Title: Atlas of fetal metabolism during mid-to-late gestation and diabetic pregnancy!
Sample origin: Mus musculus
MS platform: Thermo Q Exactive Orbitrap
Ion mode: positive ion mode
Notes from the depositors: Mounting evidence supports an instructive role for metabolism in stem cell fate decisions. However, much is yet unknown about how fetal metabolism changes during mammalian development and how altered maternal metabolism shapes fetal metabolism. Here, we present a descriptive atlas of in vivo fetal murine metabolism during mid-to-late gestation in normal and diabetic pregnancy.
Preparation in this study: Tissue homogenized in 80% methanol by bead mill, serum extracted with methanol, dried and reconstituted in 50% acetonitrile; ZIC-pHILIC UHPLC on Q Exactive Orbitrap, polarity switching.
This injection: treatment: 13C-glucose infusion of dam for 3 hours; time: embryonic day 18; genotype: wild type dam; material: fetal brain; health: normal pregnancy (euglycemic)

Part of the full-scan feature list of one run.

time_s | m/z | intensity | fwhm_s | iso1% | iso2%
1504 | 138.091 | 5.0e3 | 78 | - | -
1504 | 122.081 | 4.2e3 | 43 | - | -
1504 | 240.134 | 3.7e3 | 25 | - | -
1507 | 212.130 | 2.4e4 | 36 | - | -
1514 | 409.242 | 8.2e3 | 214 | - | -
1514 | 191.127 | 5.0e3 | 182 | - | -
1514 | 268.102 | 4.1e3 | 89 | - | -
1514 | 242.174 | 3.9e3 | 83 | - | -
1518 | 179.106 | 4.6e3 | 147 | - | -
1521 | 230.246 | 6.8e4 | 42 | 12 | -
1521 | 159.148 | 8.2e3 | 210 | - | -
1521 | 139.075 | 4.7e3 | 107 | - | -
1521 | 324.142 | 4.6e3 | 72 | - | -
1521 | 119.085 | 4.4e3 | 78 | - | -
1521 | 237.184 | 4.2e3 | 28 | - | -
1525 | 212.137 | 7.8e3 | 42 | - | -
1525 | 468.386 | 4.6e3 | 111 | - | -
1525 | 180.112 | 4.0e3 | 71 | - | -
1525 | 344.225 | 3.9e3 | 35 | - | -
1525 | 155.069 | 3.9e3 | 54 | - | -
1529 | 212.114 | 1.1e4 | 71 | - | -
1529 | 212.069 | 8.4e3 | 91 | - | -
1529 | 171.119 | 8.4e3 | 53 | - | -
1529 | 171.103 | 5.8e3 | 179 | - | -
1529 | 201.147 | 4.7e3 | 169 | - | -
1529 | 245.209 | 4.7e3 | 164 | - | -
1529 | 152.070 | 4.4e3 | 35 | - | -
1529 | 294.131 | 4.0e3 | 113 | - | -
1532 | 211.096 | 4.3e3 | 146 | - | -
1532 | 167.081 | 4.0e3 | 78 | - | -
1532 | 383.202 | 3.7e3 | 35 | - | -
1536 | 319.164 | 4.9e3 | 177 | - | -
1536 | 309.179 | 4.8e3 | 210 | - | -
1539 | 304.298 | 1.5e4 | 56 | - | -
1539 | 171.052 | 5.3e3 | 21 | - | -
1539 | 241.143 | 5.0e3 | 196 | - | -
1539 | 192.137 | 4.9e3 | 136 | - | -
1539 | 331.184 | 4.3e3 | 50 | - | -
1543 | 212.061 | 3.1e4 | 46 | - | -
1543 | 212.178 | 2.3e4 | 14 | - | -
1543 | 241.178 | 5.0e3 | 136 | - | -
1543 | 174.148 | 4.3e3 | 81 | - | -
1546 | 144.080 | 4.9e3 | 25 | - | -
1546 | 157.133 | 4.6e3 | 60 | - | -
1546 | 122.081 | 4.6e3 | 28 | - | -
1546 | 140.070 | 4.4e3 | 42 | - | -
1546 | 226.121 | 4.4e3 | 60 | - | -
1546 | 161.116 | 4.1e3 | 138 | - | -
1546 | 137.024 | 3.7e3 | 32 | - | -
1553 | 231.158 | 4.5e3 | 205 | - | -
1553 | 208.162 | 4.1e3 | 21 | - | -
1557 | 202.215 | 2.8e4 | 38 | - | -
1557 | 212.014 | 1.2e4 | 28 | - | -
1557 | 299.158 | 5.4e3 | 35 | - | -
1557 | 242.282 | 5.0e3 | 63 | - | -
1557 | 82.053 | 4.6e3 | 180 | - | -
1557 | 134.080 | 4.5e3 | 80 | - | -
1557 | 388.339 | 4.1e3 | 28 | - | -
1560 | 410.182 | 5.2e3 | 85 | - | -
1564 | 211.066 | 4.5e3 | 25 | - | -
1564 | 89.071 | 4.3e3 | 148 | - | -
1564 | 204.085 | 4.1e3 | 24 | - | -
1567 | 212.063 | 2.5e4 | 32 | - | -
1567 | 228.267 | 8.6e3 | 95 | - | -
1567 | 171.120 | 8.0e3 | 56 | - | -
1567 | 490.977 | 6.2e3 | 35 | - | -
1567 | 341.216 | 5.6e3 | 130 | - | -
1567 | 193.158 | 4.1e3 | 84 | - | -
1567 | 240.121 | 3.9e3 | 49 | - | -
1571 | 212.175 | 2.4e4 | 42 | - | -
1571 | 243.194 | 4.7e3 | 179 | - | -
1571 | 256.225 | 4.3e3 | 53 | - | -
1574 | 229.125 | 4.9e3 | 171 | - | -
1574 | 280.152 | 4.2e3 | 141 | - | -
1574 | 205.117 | 3.9e3 | 35 | - | -
1574 | 224.090 | 3.9e3 | 28 | - | -
1578 | 230.129 | 4.7e3 | 28 | - | -
1578 | 122.096 | 4.3e3 | 63 | - | -
1578 | 324.142 | 4.3e3 | 28 | - | -
1578 | 267.170 | 4.2e3 | 38 | - | -
1581 | 214.252 | 5.7e3 | 126 | - | -
1581 | 116.107 | 4.4e3 | 67 | - | -
1581 | 166.143 | 4.1e3 | 28 | - | -
1592 | 212.130 | 2.7e4 | 21 | - | -
1592 | 209.059 | 4.2e3 | 70 | - | -
1595 | 215.138 | 4.6e3 | 73 | - | -
1595 | 103.086 | 4.0e3 | 24 | - | -
1599 | 214.215 | 7.3e3 | 60 | - | -
1599 | 213.194 | 6.0e3 | 60 | - | -
1599 | 211.143 | 5.5e3 | 230 | - | -
1599 | 240.121 | 3.6e3 | 35 | - | -
1602 | 174.184 | 4.9e3 | 32 | - | -
1602 | 452.392 | 4.8e3 | 203 | - | -
1602 | 138.091 | 4.6e3 | 25 | - | -
1602 | 173.127 | 4.2e3 | 49 | - | -
1606 | 158.189 | 3.6e4 | 70 | - | -
1606 | 200.236 | 9.3e3 | 98 | - | -
1606 | 171.119 | 8.1e3 | 73 | - | -
1606 | 380.334 | 4.4e3 | 112 | - | -
1606 | 383.202 | 4.4e3 | 67 | - | -
1606 | 324.142 | 4.2e3 | 35 | - | -
1609 | 421.197 | 4.3e3 | 62 | - | -
1609 | 179.106 | 4.1e3 | 49 | - | -
1613 | 212.059 | 3.9e4 | 70 | - | -
1613 | 408.366 | 4.9e3 | 234 | - | -
1613 | 191.127 | 4.9e3 | 70 | - | -
1613 | 570.454 | 4.6e3 | 73 | - | -
1613 | 237.184 | 4.2e3 | 31 | - | -
1616 | 186.221 | 3.9e4 | 201 | 15 | -
1620 | 141.065 | 4.3e3 | 55 | - | -
1630 | 241.215 | 4.2e3 | 28 | - | -
1637 | 323.168 | 4.5e3 | 31 | - | -
1641 | 224.127 | 4.1e3 | 28 | - | -
1644 | 285.179 | 4.3e3 | 38 | - | -
1644 | 199.132 | 3.8e3 | 31 | - | -
1647 | 190.115 | 4.4e3 | 38 | - | -
1651 | 212.124 | 2.4e4 | 17 | - | -
1654 | 245.209 | 4.7e3 | 66 | - | -
1654 | 319.164 | 4.6e3 | 14 | - | -
1654 | 371.027 | 4.3e3 | 14 | - | -
1658 | 166.049 | 4.5e3 | 31 | - | -
1658 | 238.198 | 3.8e3 | 31 | - | -
1661 | 212.131 | 2.0e4 | 24 | - | -
1661 | 215.138 | 4.3e3 | 17 | - | -
1661 | 116.107 | 4.1e3 | 52 | - | -
1665 | 212.125 | 3.8e4 | 21 | - | -
1665 | 405.297 | 3.9e3 | 28 | - | -
